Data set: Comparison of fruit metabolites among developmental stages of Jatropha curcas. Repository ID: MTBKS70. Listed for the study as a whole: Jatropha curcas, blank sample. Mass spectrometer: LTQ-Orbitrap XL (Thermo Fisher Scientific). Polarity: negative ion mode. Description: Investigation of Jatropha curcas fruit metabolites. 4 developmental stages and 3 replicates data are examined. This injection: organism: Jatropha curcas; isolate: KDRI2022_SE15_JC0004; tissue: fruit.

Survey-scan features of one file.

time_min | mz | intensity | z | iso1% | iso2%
5.69 | 444.728 | 3.1e5 | - | - | -
5.69 | 532.705 | 1.7e5 | - | - | -
5.69 | 308.882 | 1.5e5 | - | - | -
5.69 | 580.714 | 1.2e5 | - | - | -
5.72 | 300.900 | 4.5e5 | - | - | -
5.72 | 442.731 | 3.3e5 | - | - | -
5.72 | 298.994 | 2.8e5 | - | - | -
5.72 | 422.817 | 2.5e5 | - | - | -
5.72 | 309.022 | 2.1e5 | - | - | -
5.72 | 496.749 | 2.1e5 | - | - | -
5.75 | 494.752 | 6.7e5 | - | - | -
5.75 | 362.897 | 6.0e5 | - | - | -
5.75 | 364.894 | 5.3e5 | - | - | -
5.75 | 238.850 | 5.0e5 | - | - | -
5.75 | 170.902 | 3.4e5 | - | - | -
5.75 | 182.834 | 3.2e5 | - | - | -
5.75 | 184.831 | 2.4e5 | - | - | -
5.75 | 131.046 | 1.9e5 | - | - | -
5.75 | 298.853 | 1.3e5 | - | - | -
5.75 | 112.896 | 1.3e5 | - | - | -
5.75 | 244.834 | 1.2e5 | - | - | -
5.75 | 172.899 | 9.8e4 | - | - | -
5.75 | 166.916 | 9.7e4 | - | - | -
5.75 | 476.052 | 9.3e4 | - | - | -
5.78 | 290.962 | 7.5e5 | - | - | -
5.78 | 418.913 | 6.8e5 | - | - | -
5.78 | 292.868 | 6.4e5 | - | - | -
5.78 | 420.820 | 6.4e5 | - | - | -
5.78 | 470.934 | 6.1e5 | - | - | -
5.78 | 472.931 | 3.1e5 | - | - | -
5.78 | 426.804 | 1.8e5 | - | - | -
5.78 | 205.963 | 1.5e5 | - | - | -
5.78 | 292.959 | 1.0e5 | - | - | -
5.78 | 384.078 | 9.8e4 | - | - | -
5.78 | 221.041 | 9.1e4 | - | - | -
5.78 | 216.934 | 9.0e4 | - | - | -
5.78 | 267.962 | 7.4e4 | - | - | -
5.81 | 259.981 | 7.5e5 | - | - | -
5.81 | 608.773 | 6.1e5 | - | - | -
5.81 | 342.983 | 6.1e5 | 1 | 11 | 32
5.81 | 736.724 | 4.8e5 | - | - | -
5.81 | 387.932 | 3.7e5 | - | - | -
5.81 | 200.965 | 3.2e5 | - | - | -
5.81 | 864.675 | 3.1e5 | - | - | -
5.81 | 350.965 | 2.4e5 | - | - | -
5.81 | 456.867 | 2.1e5 | - | - | -
5.81 | 515.882 | 2.0e5 | - | - | -
5.81 | 128.942 | 1.7e5 | - | - | -
5.81 | 188.944 | 1.4e5 | - | - | -
5.81 | 197.022 | 9.1e4 | - | - | -
5.81 | 310.954 | 9.1e4 | - | - | -
5.81 | 510.796 | 8.7e4 | - | - | -
5.81 | 254.938 | 8.5e4 | - | - | -
5.81 | 256.935 | 7.6e4 | - | - | -
5.84 | 352.871 | 5.8e5 | - | - | -
5.84 | 524.952 | 4.9e5 | - | - | -
5.84 | 222.025 | 4.7e5 | - | - | -
5.84 | 570.817 | 4.3e5 | - | - | -
5.84 | 578.799 | 3.2e5 | - | - | -
5.84 | 698.768 | 2.6e5 | - | - | -
5.84 | 144.954 | 2.2e5 | - | - | -
5.84 | 259.022 | 1.9e5 | - | - | -
5.84 | 444.865 | 1.7e5 | - | - | -
5.84 | 230.007 | 1.7e5 | - | - | -
5.84 | 610.770 | 1.6e5 | - | - | -
5.84 | 482.820 | 1.5e5 | - | - | -
5.84 | 328.916 | 1.4e5 | - | - | -
5.84 | 359.845 | 1.3e5 | - | - | -
5.84 | 386.973 | 1.2e5 | - | - | -
5.84 | 485.908 | 1.2e5 | - | - | -
5.84 | 330.892 | 1.2e5 | - | - | -
5.84 | 616.754 | 1.2e5 | - | - | -
5.84 | 488.804 | 1.2e5 | - | - | -
5.84 | 514.923 | 1.0e5 | - | - | -
5.84 | 318.970 | 1.0e5 | - | - | -
5.84 | 360.853 | 9.1e4 | - | - | -
5.84 | 559.054 | 9.1e4 | - | - | -
5.84 | 357.957 | 8.0e4 | - | - | -
5.84 | 378.991 | 7.8e4 | - | - | -
5.84 | 500.944 | 7.6e4 | - | - | -
5.86 | 322.897 | 6.5e5 | - | - | -
5.86 | 145.062 | 4.9e5 | - | - | -
5.86 | 450.848 | 4.6e5 | - | - | -
5.86 | 445.082 | 3.8e5 | - | - | -
5.86 | 438.097 | 3.3e5 | 1 | 22 | -
5.86 | 284.941 | 2.6e5 | - | - | -
5.86 | 202.941 | 2.5e5 | - | - | -
5.86 | 349.017 | 2.1e5 | - | - | -
5.86 | 412.892 | 1.9e5 | - | - | -
5.86 | 573.033 | 1.6e5 | - | - | -
5.86 | 592.883 | 1.5e5 | - | - | -
5.86 | 308.957 | 1.3e5 | - | - | -
5.86 | 253.056 | 1.2e5 | - | - | -
5.86 | 343.051 | 1.2e5 | - | - | -
5.86 | 919.314 | 1.1e5 | - | - | -
5.86 | 485.054 | 1.1e5 | - | - | -
5.86 | 483.038 | 1.1e5 | - | - | -
5.86 | 134.943 | 8.5e4 | - | - | -
5.86 | 316.914 | 8.5e4 | - | - | -
5.89 | 235.057 | 6.2e5 | - | - | -
5.89 | 194.946 | 4.7e5 | - | - | -
5.89 | 134.993 | 4.5e5 | - | - | -
5.89 | 565.046 | 3.9e5 | 1 | 22 | -
5.89 | 370.030 | 3.9e5 | - | - | -
5.89 | 464.931 | 3.6e5 | - | - | -
5.89 | 231.894 | 3.4e5 | - | - | -
5.89 | 400.004 | 3.1e5 | - | - | -
5.89 | 181.038 | 3.0e5 | - | - | -
5.89 | 434.957 | 2.9e5 | - | - | -
5.89 | 132.946 | 2.8e5 | - | - | -
5.89 | 276.960 | 2.7e5 | - | - | -
5.89 | 341.035 | 1.5e5 | - | - | -
5.89 | 200.980 | 1.4e5 | - | - | -
5.89 | 517.140 | 1.3e5 | - | - | -
5.89 | 703.383 | 1.1e5 | - | - | -
5.89 | 562.908 | 9.0e4 | - | - | -
5.92 | 299.025 | 6.7e5 | - | - | -
5.92 | 307.007 | 6.3e5 | - | - | -
5.92 | 371.082 | 4.2e5 | - | - | -
5.92 | 305.064 | 4.0e5 | - | - | -
5.92 | 404.983 | 3.6e5 | - | - | -
5.92 | 323.002 | 3.0e5 | - | - | -
5.92 | 133.014 | 2.6e5 | - | - | -
5.92 | 412.965 | 2.1e5 | - | - | -
5.92 | 243.038 | 2.1e5 | - | - | -
5.92 | 340.088 | 1.8e5 | - | - | -
5.92 | 220.032 | 1.5e5 | - | - | -
5.92 | 367.064 | 1.3e5 | - | - | -
5.92 | 505.987 | 9.2e4 | - | - | -
5.92 | 282.962 | 8.3e4 | - | - | -
5.92 | 415.072 | 8.3e4 | - | - | -
5.95 | 191.020 | 7.1e5 | 1 | 7 | -
5.95 | 285.046 | 6.6e5 | - | - | -
5.95 | 275.053 | 6.3e5 | - | - | -
5.95 | 452.116 | 5.0e5 | - | - | -
5.95 | 405.088 | 3.6e5 | - | - | -
5.95 | 460.098 | 3.0e5 | - | - | -
5.95 | 312.093 | 3.0e5 | - | - | -
5.95 | 469.027 | 2.4e5 | - | - | -
5.95 | 290.064 | 2.3e5 | - | - | -
5.95 | 277.050 | 2.2e5 | - | - | -
5.95 | 293.027 | 2.0e5 | - | - | -
5.95 | 337.054 | 1.9e5 | - | - | -
5.95 | 471.025 | 1.6e5 | - | - | -
5.95 | 539.137 | 1.5e5 | - | - | -
5.95 | 244.022 | 1.4e5 | - | - | -
5.95 | 531.028 | 1.3e5 | - | - | -
5.95 | 273.012 | 1.2e5 | - | - | -
5.95 | 307.061 | 1.2e5 | - | - | -
5.95 | 280.035 | 1.2e5 | - | - | -
5.95 | 446.078 | 1.2e5 | - | - | -
5.95 | 865.296 | 9.0e4 | - | - | -
5.97 | 354.109 | 7.4e5 | - | - | -
5.97 | 325.125 | 5.9e5 | - | - | -
5.97 | 356.106 | 5.1e5 | - | - | -
5.97 | 408.127 | 5.0e5 | 1 | 14 | -
5.97 | 174.046 | 4.8e5 | - | - | -
5.97 | 391.109 | 3.7e5 | 1 | 16 | -
5.97 | 176.043 | 2.8e5 | - | - | -
5.97 | 416.109 | 2.6e5 | - | - | -
5.97 | 230.061 | 2.5e5 | - | - | -
5.97 | 578.161 | 2.5e5 | - | - | -
5.97 | 388.145 | 1.8e5 | - | - | -
5.97 | 236.046 | 1.8e5 | - | - | -
5.97 | 333.059 | 1.5e5 | - | - | -
5.97 | 427.049 | 1.4e5 | - | - | -
5.97 | 430.156 | 1.3e5 | - | - | -
5.97 | 273.997 | 1.2e5 | - | - | -
5.97 | 492.089 | 1.2e5 | - | - | -
5.97 | 386.130 | 9.3e4 | - | - | -
5.97 | 358.103 | 7.9e4 | - | - | -
6.00 | 457.096 | 3.4e5 | 1 | 17 | -
6.00 | 215.036 | 3.0e5 | - | - | -
6.00 | 215.038 | 2.2e5 | - | - | -
6.00 | 285.122 | 2.1e5 | - | - | -
6.00 | 339.141 | 2.0e5 | - | - | -
6.00 | 195.054 | 1.9e5 | - | - | -
6.00 | 269.041 | 1.7e5 | - | - | -
6.00 | 588.190 | 1.4e5 | - | - | -
6.00 | 426.137 | 1.3e5 | - | - | -
6.00 | 334.127 | 1.3e5 | - | - | -
6.00 | 102.056 | 1.1e5 | - | - | -
6.00 | 215.024 | 1.0e5 | - | - | -
6.00 | 215.039 | 9.7e4 | - | - | -
6.00 | 215.043 | 9.0e4 | - | - | -
6.00 | 347.121 | 8.5e4 | - | - | -
6.00 | 376.137 | 8.2e4 | - | - | -
6.03 | 260.980 | 3.2e5 | - | - | -
6.03 | 418.156 | 3.1e5 | 1 | 19 | -
6.03 | 492.193 | 2.3e5 | - | - | -
6.03 | 159.030 | 1.3e5 | - | - | -
6.03 | 246.075 | 8.6e4 | - | - | -
6.03 | 128.035 | 7.6e4 | - | - | -
6.05 | 258.982 | 3.2e5 | - | - | -
6.05 | 764.242 | 2.9e5 | 2 | 52 | -
6.05 | 325.077 | 2.0e5 | - | - | -
6.05 | 674.211 | 1.7e5 | 2 | 80 | -
6.05 | 291.048 | 1.6e5 | - | - | -
6.05 | 225.069 | 9.8e4 | - | - | -
6.05 | 539.182 | 8.8e4 | - | - | -
6.05 | 246.986 | 8.0e4 | - | - | -
6.08 | 251.041 | 4.3e5 | - | - | -
6.08 | 359.119 | 3.9e5 | 1 | 18 | -
6.08 | 105.019 | 2.4e5 | - | - | -
6.08 | 225.057 | 2.1e5 | - | - | -
6.08 | 217.048 | 8.8e4 | - | - | -
6.08 | 588.166 | 7.4e4 | - | - | -
6.08 | 195.043 | 7.4e4 | - | - | -
6.10 | 461.150 | 7.3e5 | 1 | 13 | -
6.10 | 269.044 | 4.0e5 | - | - | -
6.10 | 269.059 | 2.3e5 | - | - | -
6.10 | 247.040 | 2.0e5 | - | - | -
6.10 | 580.208 | 1.9e5 | 1 | 18 | -
6.10 | 195.047 | 1.5e5 | - | - | -
6.10 | 488.162 | 1.5e5 | - | - | -
6.10 | 611.203 | 1.5e5 | - | - | -
6.10 | 195.056 | 1.4e5 | - | - | -
6.10 | 269.038 | 1.1e5 | - | - | -
6.10 | 269.062 | 1.0e5 | - | - | -
6.10 | 269.087 | 1.0e5 | - | - | -
6.10 | 654.245 | 9.1e4 | - | - | -
6.10 | 415.145 | 8.8e4 | - | - | -
6.10 | 227.077 | 8.5e4 | - | - | -
6.10 | 356.119 | 8.3e4 | - | - | -
6.10 | 562.198 | 8.2e4 | - | - | -
6.13 | 245.043 | 7.4e5 | - | - | -
6.13 | 364.125 | 5.8e5 | 1 | 11 | -
6.13 | 353.012 | 4.2e5 | 1 | 11 | 7
6.13 | 457.119 | 3.6e5 | 1 | 18 | -
6.13 | 451.122 | 3.5e5 | - | - | -
6.13 | 225.056 | 2.8e5 | - | - | -
6.13 | 435.135 | 2.8e5 | - | - | -
6.13 | 589.101 | 2.5e5 | 1 | 19 | -
6.13 | 269.042 | 2.5e5 | - | - | -
6.13 | 307.043 | 2.2e5 | - | - | -
6.13 | 513.122 | 1.9e5 | - | - | -
6.13 | 471.135 | 1.7e5 | - | - | -
6.13 | 327.093 | 1.7e5 | - | - | -
6.13 | 221.067 | 1.5e5 | - | - | -
6.13 | 360.994 | 1.4e5 | - | - | -
6.13 | 453.119 | 1.1e5 | - | - | -
6.13 | 449.151 | 9.5e4 | - | - | -
6.13 | 371.119 | 9.4e4 | - | - | -
6.13 | 181.072 | 9.2e4 | - | - | -
6.13 | 269.064 | 7.7e4 | - | - | -
6.13 | 225.072 | 7.6e4 | - | - | -
6.15 | 419.140 | 5.9e5 | 1 | 17 | -
6.15 | 255.072 | 5.5e5 | 1 | 6 | -
6.15 | 357.103 | 4.8e5 | - | - | -
6.15 | 581.192 | 3.3e5 | - | - | -
6.15 | 341.072 | 2.5e5 | - | - | -
6.15 | 373.098 | 2.1e5 | - | - | -
6.15 | 433.119 | 2.0e5 | 1 | 19 | -
6.15 | 207.060 | 1.9e5 | - | - | -
6.15 | 653.214 | 1.9e5 | - | - | -
6.15 | 558.175 | 1.5e5 | 1 | 24 | -
6.15 | 191.056 | 1.5e5 | - | - | -
6.15 | 321.963 | 1.2e5 | - | - | -
6.15 | 365.012 | 1.0e5 | - | - | -
6.15 | 444.172 | 9.7e4 | - | - | -
6.15 | 383.023 | 9.3e4 | - | - | -
6.15 | 165.035 | 8.3e4 | - | - | -
6.15 | 349.105 | 7.7e4 | - | - | -
6.15 | 269.066 | 7.3e4 | - | - | -
6.18 | 515.065 | 4.6e5 | 1 | 19 | -
6.18 | 537.166 | 4.5e5 | 1 | 24 | -
6.18 | 447.135 | 4.4e5 | - | - | -
6.18 | 131.035 | 3.5e5 | - | - | -
6.18 | 355.088 | 2.9e5 | 1 | 16 | -
6.18 | 165.043 | 2.1e5 | - | - | -
6.18 | 275.044 | 1.2e5 | - | - | -
6.18 | 432.553 | 9.9e4 | - | - | -
6.18 | 345.094 | 8.5e4 | - | - | -
6.18 | 165.046 | 8.1e4 | - | - | -
6.21 | 209.067 | 7.2e5 | - | - | -
6.21 | 361.098 | 3.8e5 | 1 | 13 | -
6.21 | 473.150 | 2.1e5 | - | - | -
6.21 | 441.065 | 1.8e5 | - | - | -
6.21 | 478.096 | 1.6e5 | - | - | -
6.21 | 618.224 | 1.4e5 | - | - | -
6.21 | 586.170 | 9.0e4 | - | - | -
6.21 | 151.007 | 8.8e4 | - | - | -
6.21 | 699.219 | 8.7e4 | - | - | -
6.24 | 440.140 | 6.1e5 | - | - | -
6.24 | 406.075 | 3.4e5 | - | - | -
6.24 | 420.091 | 3.0e5 | - | - | -
6.24 | 582.143 | 3.0e5 | 1 | 32 | -
6.24 | 475.130 | 2.5e5 | - | - | -
6.24 | 277.023 | 2.3e5 | - | - | -
6.24 | 443.107 | 2.2e5 | - | - | -
6.24 | 442.156 | 2.2e5 | - | - | -
6.24 | 369.044 | 2.0e5 | - | - | -
6.24 | 130.051 | 1.9e5 | - | - | -
6.24 | 355.110 | 1.8e5 | - | - | -
6.24 | 706.240 | 1.8e5 | 1 | 33 | -
6.24 | 820.211 | 1.3e5 | - | - | -
6.24 | 680.120 | 1.3e5 | - | - | -
6.24 | 335.038 | 1.1e5 | - | - | -
6.24 | 165.045 | 1.0e5 | - | - | -
6.24 | 240.028 | 9.2e4 | - | - | -
6.24 | 398.130 | 8.5e4 | - | - | -
6.24 | 118.999 | 8.0e4 | - | - | -
6.24 | 345.096 | 8.0e4 | - | - | -
6.24 | 375.078 | 7.8e4 | - | - | -
6.24 | 158.082 | 7.6e4 | - | - | -
6.27 | 368.119 | 6.9e5 | - | - | -
6.27 | 389.093 | 6.3e5 | 1 | 15 | -
6.27 | 327.057 | 4.8e5 | 1 | 11 | -
6.27 | 292.067 | 4.2e5 | - | - | -
6.27 | 300.049 | 3.8e5 | - | - | -
6.27 | 330.023 | 3.3e5 | - | - | -
6.27 | 292.991 | 3.1e5 | - | - | -
6.27 | 241.056 | 2.7e5 | - | - | -
6.27 | 461.114 | 1.9e5 | - | - | -
6.27 | 263.017 | 1.9e5 | - | - | -
6.27 | 785.222 | 1.9e5 | - | - | -
6.27 | 748.191 | 1.7e5 | - | - | -
6.27 | 517.163 | 1.6e5 | - | - | -
6.27 | 175.047 | 1.5e5 | - | - | -
6.27 | 924.258 | 1.5e5 | - | - | -
6.27 | 551.181 | 1.5e5 | - | - | -
6.27 | 207.015 | 1.1e5 | - | - | -
6.27 | 317.109 | 9.6e4 | - | - | -
6.27 | 425.080 | 7.8e4 | - | - | -
6.29 | 147.030 | 5.0e5 | - | - | -
6.29 | 447.098 | 3.6e5 | - | - | -
6.29 | 473.114 | 3.6e5 | 1 | 17 | -
6.29 | 205.035 | 3.2e5 | - | - | -
6.29 | 672.138 | 2.5e5 | - | - | -
6.29 | 151.061 | 2.5e5 | - | - | -
6.29 | 662.214 | 1.9e5 | - | - | -
6.29 | 625.182 | 1.9e5 | - | - | -
6.29 | 216.939 | 1.8e5 | - | - | -
6.29 | 697.202 | 1.2e5 | - | - | -
6.29 | 505.988 | 1.1e5 | - | - | -
6.29 | 313.041 | 1.0e5 | - | - | -
6.29 | 516.192 | 9.4e4 | - | - | -
6.29 | 603.117 | 9.0e4 | - | - | -
6.29 | 642.164 | 8.5e4 | - | - | -
6.32 | 301.077 | 6.2e5 | - | - | -
6.32 | 167.056 | 4.1e5 | - | - | -
6.32 | 549.130 | 3.8e5 | - | - | -
6.32 | 125.024 | 3.0e5 | - | - | -
6.32 | 309.023 | 2.4e5 | - | - | -
6.32 | 338.109 | 2.2e5 | - | - | -
6.32 | 593.156 | 1.9e5 | - | - | -
6.32 | 635.107 | 1.6e5 | - | - | -
6.32 | 683.187 | 1.5e5 | - | - | -
6.32 | 401.093 | 1.3e5 | - | - | -
6.32 | 223.050 | 1.3e5 | - | - | -
6.32 | 440.088 | 1.1e5 | - | - | -
6.32 | 919.314 | 1.1e5 | - | - | -
6.32 | 669.208 | 1.0e5 | - | - | -
6.32 | 813.250 | 9.8e4 | - | - | -
6.32 | 128.960 | 9.0e4 | - | - | -
6.35 | 886.303 | 6.3e5 | 1 | 33 | 10
6.35 | 549.166 | 4.0e5 | - | - | -
6.35 | 1143.366 | 3.2e5 | 1 | 40 | -
6.35 | 439.076 | 2.8e5 | - | - | -
6.35 | 639.198 | 2.7e5 | 1 | 23 | -
6.35 | 595.171 | 2.6e5 | - | - | -
6.35 | 849.271 | 2.5e5 | 1 | 28 | -
6.35 | 921.293 | 2.5e5 | - | - | -
6.35 | 471.075 | 2.1e5 | 1 | 22 | -
6.35 | 561.107 | 1.8e5 | - | - | -
6.35 | 799.235 | 1.8e5 | - | - | -
6.35 | 535.150 | 1.7e5 | 1 | 22 | -
6.35 | 477.131 | 1.3e5 | - | - | -
6.35 | 815.230 | 1.1e5 | - | - | -
6.35 | 649.182 | 1.0e5 | - | - | -
6.35 | 135.032 | 8.8e4 | - | - | -
6.35 | 179.053 | 8.2e4 | - | - | -
6.35 | 287.098 | 8.2e4 | - | - | -
6.35 | 859.278 | 8.0e4 | - | - | -
6.37 | 267.072 | 6.2e5 | 1 | 10 | -
6.37 | 781.201 | 5.9e5 | 1 | 27 | -
6.37 | 1123.316 | 2.6e5 | - | - | -
6.37 | 531.156 | 2.0e5 | - | - | -
6.37 | 746.220 | 1.8e5 | - | - | -
6.37 | 1153.292 | 1.7e5 | - | - | -
6.37 | 1228.418 | 1.6e5 | - | - | -
6.37 | 905.261 | 1.5e5 | - | - | -
6.37 | 1465.431 | 1.5e5 | - | - | -
6.37 | 389.129 | 1.3e5 | - | - | -
6.37 | 551.145 | 1.2e5 | - | - | -
6.37 | 357.067 | 1.2e5 | - | - | -
6.37 | 431.092 | 1.1e5 | - | - | -
6.37 | 343.088 | 9.8e4 | - | - | -
6.37 | 189.040 | 8.4e4 | - | - | -
6.37 | 537.112 | 8.3e4 | - | - | -
6.40 | 1161.377 | 7.3e5 | 1 | 46 | -
6.40 | 1061.316 | 6.9e5 | 1 | 37 | 27
6.40 | 951.303 | 5.1e5 | 1 | 36 | -
6.40 | 1071.841 | 3.2e5 | - | - | -
6.40 | 1115.335 | 2.8e5 | 1 | 53 | 16
6.40 | 813.191 | 2.4e5 | - | - | -
6.40 | 299.098 | 2.1e5 | - | - | -
6.40 | 1403.430 | 1.7e5 | - | - | -
6.40 | 1479.479 | 1.5e5 | 2 | 108 | -
6.40 | 863.287 | 1.2e5 | - | - | -
